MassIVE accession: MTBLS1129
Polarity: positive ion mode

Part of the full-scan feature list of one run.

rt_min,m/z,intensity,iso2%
3.39,819.437,2.9e3,-
3.39,838.233,2.7e3,-
3.40,933.471,1.2e4,-
3.40,655.955,7.1e3,-
3.40,872.912,6.9e3,-
3.40,819.690,5.3e3,-
3.40,656.155,5.1e3,-
3.40,656.354,4.1e3,-
3.40,997.743,3.7e3,-
3.40,655.755,3.6e3,-
3.40,992.680,3.4e3,-
3.40,942.708,3.2e3,-
3.40,935.059,3.0e3,-
3.40,784.813,2.8e3,-
3.41,991.751,1.7e4,-
3.41,834.845,1.4e4,-
3.41,997.371,9.5e3,-
3.41,991.877,8.8e3,-
3.41,931.881,6.6e3,-
3.41,992.005,3.8e3,-
3.41,938.994,3.6e3,-
3.41,835.265,3.4e3,-
3.41,270.181,3.3e3,-
3.41,935.348,3.2e3,-
3.41,997.560,8.6e3,-
3.41,880.389,5.7e3,-
3.41,834.006,5.3e3,-
3.41,922.617,2.7e3,-
3.41,994.684,2.6e3,-
3.41,922.505,2.6e3,-
3.41,990.486,2.6e3,-
3.42,834.953,1.3e4,-
3.42,835.107,8.2e3,-
3.42,993.872,4.4e3,-
3.42,933.659,3.7e3,-
3.42,793.401,3.2e3,-
3.42,935.232,3.4e3,-
3.42,817.419,2.8e3,-
3.43,999.126,2.6e3,-
3.43,203.063,8.9e3,-
